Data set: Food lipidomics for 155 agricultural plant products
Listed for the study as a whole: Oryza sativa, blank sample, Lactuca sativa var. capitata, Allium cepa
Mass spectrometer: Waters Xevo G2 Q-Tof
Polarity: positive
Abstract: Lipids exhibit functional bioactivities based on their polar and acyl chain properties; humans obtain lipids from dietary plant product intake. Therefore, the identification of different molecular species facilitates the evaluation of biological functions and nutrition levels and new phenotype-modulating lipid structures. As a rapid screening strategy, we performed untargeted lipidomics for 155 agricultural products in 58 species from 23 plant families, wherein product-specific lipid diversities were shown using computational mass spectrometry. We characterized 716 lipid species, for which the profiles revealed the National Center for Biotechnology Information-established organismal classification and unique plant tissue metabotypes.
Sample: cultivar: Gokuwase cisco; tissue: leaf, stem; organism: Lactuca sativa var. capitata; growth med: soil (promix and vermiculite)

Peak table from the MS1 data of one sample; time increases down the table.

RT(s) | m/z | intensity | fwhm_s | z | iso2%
119 | 995.325 | 1.1e3 | 4 | - | -
119 | 384.309 | 8.5e2 | 6 | - | -
119 | 391.226 | 7.1e2 | 4 | - | -
119 | 1326.761 | 5.3e2 | 3 | - | -
120 | 243.212 | 1.5e3 | 6 | - | -
120 | 274.158 | 1.3e3 | 4 | - | -
120 | 995.071 | 1.1e3 | 5 | - | -
120 | 275.257 | 5.9e2 | 4 | - | -
120 | 633.416 | 6.7e2 | 6 | - | -
120 | 263.234 | 4.2e2 | 7 | - | -
120 | 336.267 | 3.2e2 | 7 | - | -
121 | 602.428 | 1.6e3 | 7 | - | -
121 | 599.402 | 3.1e2 | 8 | - | -
122 | 687.453 | 1.0e3 | 6 | - | -
122 | 149.027 | 4.9e2 | 7 | - | -
122 | 171.150 | 3.8e2 | 6 | - | -
122 | 582.411 | 3.7e2 | 6 | - | -
122 | 207.160 | 2.9e2 | 8 | - | -
122 | 674.445 | 7.9e2 | 3 | - | -
122 | 786.494 | 5.7e2 | 3 | - | -
123 | 617.410 | 6.1e2 | 6 | - | -
124 | 660.421 | 9.8e2 | 3 | - | -
124 | 766.437 | 3.8e2 | 1 | - | -
124 | 324.289 | 1.3e3 | 4 | - | -
124 | 687.441 | 6.8e2 | 5 | - | -
124 | 646.457 | 6.0e2 | 5 | - | -
124 | 754.447 | 5.5e2 | 1 | - | -
124 | 599.423 | 4.6e2 | 2 | - | -
124 | 199.166 | 4.0e2 | 3 | - | -
124 | 1128.295 | 3.0e2 | 2 | - | -
125 | 718.463 | 5.9e2 | 5 | - | -
125 | 691.401 | 5.7e2 | 4 | 1 | -
125 | 675.447 | 5.3e2 | 4 | - | -
125 | 701.437 | 4.6e2 | 3 | - | -
125 | 612.217 | 4.0e2 | 2 | - | -
125 | 611.209 | 3.5e2 | 4 | - | -
125 | 1127.607 | 3.3e2 | 2 | 1 | -
125 | 888.524 | 9.0e2 | 3 | - | -
125 | 813.490 | 6.5e2 | 2 | - | -
125 | 242.245 | 4.8e2 | 3 | - | -
125 | 741.433 | 4.2e2 | 2 | - | -
125 | 771.487 | 3.2e2 | 2 | - | -
125 | 585.429 | 7.0e2 | 5 | - | -
125 | 787.499 | 5.1e2 | 4 | - | -
125 | 331.284 | 4.9e2 | 4 | - | -
125 | 190.953 | 3.5e2 | 5 | - | -
125 | 658.419 | 5.4e2 | 1 | - | -
125 | 319.297 | 5.1e2 | 3 | - | -
126 | 188.957 | 8.3e2 | 4 | - | -
126 | 337.322 | 5.6e2 | 2 | - | -
126 | 603.439 | 3.4e2 | 2 | - | -
126 | 660.435 | 3.1e2 | 2 | - | -
126 | 798.488 | 1.1e3 | 2 | - | -
126 | 175.146 | 5.5e2 | 2 | - | -
126 | 698.449 | 3.8e2 | 2 | - | -
126 | 632.448 | 3.7e2 | 2 | - | -
126 | 647.462 | 3.5e2 | 7 | - | -
126 | 149.932 | 7.7e2 | 4 | - | -
126 | 676.415 | 6.7e2 | 1 | - | -
126 | 286.225 | 5.1e2 | 2 | - | -
126 | 242.248 | 4.9e2 | 2 | - | -
127 | 149.930 | 8.2e2 | 3 | - | -
127 | 147.932 | 7.5e2 | 4 | - | -
127 | 841.533 | 4.1e2 | 1 | - | -
127 | 787.491 | 3.5e2 | 3 | - | -
127 | 149.023 | 3.3e2 | 4 | - | -
127 | 770.469 | 1.4e3 | 3 | 1 | -
127 | 190.959 | 6.7e2 | 4 | - | -
127 | 585.435 | 5.1e2 | 4 | - | -
127 | 144.983 | 4.0e2 | 2 | - | -
127 | 375.265 | 9.0e2 | 5 | - | -
127 | 392.265 | 5.0e2 | 3 | - | -
127 | 798.501 | 4.8e2 | 3 | - | -
127 | 376.276 | 3.4e2 | 4 | - | -
127 | 788.509 | 3.1e2 | 3 | - | -
128 | 701.453 | 9.4e2 | 4 | - | -
128 | 312.363 | 4.0e2 | 5 | - | -
128 | 621.434 | 3.4e2 | 5 | - | -
128 | 772.502 | 3.0e2 | 3 | - | -
128 | 840.544 | 8.1e2 | 5 | 1 | -
128 | 603.415 | 6.6e2 | 6 | - | -
128 | 659.443 | 3.0e2 | 2 | - | -
129 | 512.329 | 1.4e3 | 4 | 1 | -
129 | 393.280 | 7.4e2 | 5 | - | -
129 | 816.484 | 5.3e2 | 3 | - | -
129 | 615.406 | 5.0e2 | 6 | - | -
129 | 625.443 | 4.2e2 | 7 | - | -
129 | 179.072 | 4.0e2 | 7 | - | -
129 | 857.546 | 3.2e2 | 6 | - | -
129 | 629.256 | 1.2e3 | 5 | - | -
129 | 630.251 | 6.3e2 | 3 | - | -
129 | 392.277 | 4.9e2 | 5 | - | -
129 | 517.288 | 4.9e2 | 4 | - | -
129 | 857.516 | 3.9e2 | 5 | - | -
129 | 845.514 | 3.8e2 | 4 | - | -
129 | 335.295 | 3.5e2 | 5 | - | -
129 | 719.424 | 3.0e2 | 3 | - | -
130 | 184.074 | 6.0e2 | 4 | - | -
130 | 311.161 | 3.5e2 | 3 | - | -
130 | 658.412 | 1.2e3 | 6 | - | -
130 | 838.538 | 9.1e2 | 4 | - | -
130 | 588.359 | 8.5e2 | 5 | - | -
130 | 512.353 | 5.3e2 | 5 | - | -
130 | 624.431 | 3.9e2 | 5 | - | -
130 | 843.505 | 3.2e2 | 3 | - | -
131 | 634.406 | 5.0e2 | 6 | - | -
131 | 838.527 | 6.8e2 | 5 | - | -
131 | 774.462 | 4.3e2 | 3 | - | -
131 | 845.505 | 3.9e2 | 2 | - | -
131 | 660.472 | 3.5e2 | 7 | - | -
132 | 774.436 | 3.5e2 | 3 | - | -
132 | 714.495 | 3.4e2 | 4 | - | -
133 | 633.411 | 1.6e3 | 7 | - | -
133 | 661.482 | 3.7e2 | 2 | - | -
133 | 827.508 | 3.5e2 | 3 | - | -
134 | 845.493 | 3.6e2 | 6 | - | -
135 | 300.289 | 6.0e2 | 18 | - | -
135 | 616.408 | 3.7e2 | 12 | - | -
135 | 281.247 | 3.6e2 | 5 | - | -
135 | 843.481 | 3.4e2 | 5 | - | -
137 | 660.476 | 7.3e2 | 5 | - | -
138 | 264.244 | 1.5e3 | 7 | - | -
138 | 650.441 | 5.9e2 | 5 | - | -
138 | 774.438 | 4.8e2 | 5 | - | -
138 | 147.931 | 4.4e2 | 6 | - | -
139 | 530.390 | 5.9e2 | 3 | - | -
139 | 986.624 | 5.2e2 | 6 | - | -
139 | 768.511 | 2.8e2 | 2 | - | -
140 | 629.451 | 4.7e2 | 8 | - | -
140 | 547.405 | 3.8e2 | 6 | - | -
140 | 844.512 | 2.8e2 | 2 | 1 | -
140 | 529.397 | 1.2e3 | 4 | - | -
140 | 529.376 | 7.8e2 | 3 | - | -
141 | 732.447 | 1.4e3 | 4 | - | -
141 | 755.438 | 9.3e2 | 1 | - | -
141 | 647.470 | 9.3e2 | 3 | 1 | -
141 | 616.402 | 6.8e2 | 6 | - | -
141 | 645.462 | 5.6e2 | 1 | - | -
141 | 690.420 | 5.3e2 | 3 | - | -
141 | 568.406 | 4.9e2 | 1 | - | -
141 | 747.406 | 4.1e2 | 6 | - | -
141 | 149.026 | 3.2e2 | 7 | - | -
141 | 581.401 | 7.4e2 | 9 | - | -
141 | 149.931 | 5.2e2 | 4 | - | -
141 | 582.405 | 4.9e2 | 3 | - | -
141 | 190.958 | 4.7e2 | 2 | - | -
141 | 630.454 | 4.4e2 | 8 | - | -
141 | 615.411 | 3.2e2 | 2 | - | -
141 | 728.487 | 8.7e2 | 4 | - | -
142 | 704.474 | 1.0e3 | 4 | - | -
142 | 199.170 | 3.1e2 | 16 | - | -
143 | 756.444 | 5.3e2 | 4 | - | -
143 | 559.392 | 4.6e2 | 3 | - | -
143 | 738.467 | 7.5e2 | 3 | - | -
143 | 580.389 | 6.0e2 | 6 | - | -
143 | 776.468 | 4.8e2 | 6 | - | -
143 | 580.410 | 4.5e2 | 4 | - | -
143 | 361.254 | 3.2e2 | 6 | - | -
143 | 828.499 | 3.2e2 | 7 | - | -
143 | 582.414 | 3.0e2 | 4 | - | -
144 | 170.124 | 5.9e2 | 5 | - | -
144 | 776.499 | 3.5e2 | 11 | - | -
144 | 182.125 | 3.0e2 | 5 | - | -
145 | 603.446 | 1.0e3 | 6 | - | -
145 | 169.134 | 3.2e2 | 8 | - | -
146 | 735.469 | 3.2e2 | 3 | - | -
146 | 719.461 | 7.3e2 | 4 | - | -
146 | 682.502 | 3.5e2 | 3 | - | -
147 | 190.955 | 5.5e2 | 4 | - | -
148 | 491.369 | 8.1e2 | 7 | - | -
148 | 714.497 | 4.7e2 | 12 | - | -
148 | 170.129 | 3.8e2 | 9 | - | -
149 | 643.475 | 4.1e2 | 10 | - | -
150 | 601.531 | 6.3e2 | 8 | - | -
150 | 706.491 | 5.9e2 | 7 | - | -
150 | 170.133 | 4.8e2 | 16 | - | -
152 | 794.509 | 7.8e2 | 8 | - | -
152 | 282.277 | 6.3e2 | 13 | - | -
152 | 271.273 | 5.3e2 | 18 | - | -
152 | 815.516 | 3.9e2 | 9 | - | -
152 | 371.106 | 3.7e2 | 11 | - | -
152 | 495.403 | 3.4e2 | 8 | - | -
153 | 617.420 | 1.5e3 | 9 | - | -
153 | 167.107 | 1.5e3 | 9 | - | -
153 | 774.487 | 1.5e3 | 7 | - | -
153 | 618.419 | 1.4e3 | 12 | - | -
153 | 548.385 | 6.1e2 | 8 | - | -
153 | 301.213 | 4.8e2 | 15 | - | -
153 | 802.520 | 4.3e2 | 16 | - | -
153 | 601.553 | 3.4e2 | 12 | - | -
153 | 363.272 | 2.9e2 | 14 | - | -
154 | 643.456 | 6.7e2 | 10 | - | -
156 | 790.508 | 4.8e2 | 9 | - | -
157 | 825.553 | 1.1e3 | 13 | - | -
157 | 415.296 | 7.8e2 | 10 | 1 | -
157 | 704.462 | 4.9e2 | 16 | - | -
158 | 820.529 | 5.1e2 | 11 | 1 | -
160 | 283.199 | 6.5e2 | 9 | - | -
161 | 600.317 | 5.3e2 | 10 | - | -
161 | 207.160 | 4.3e2 | 11 | - | -
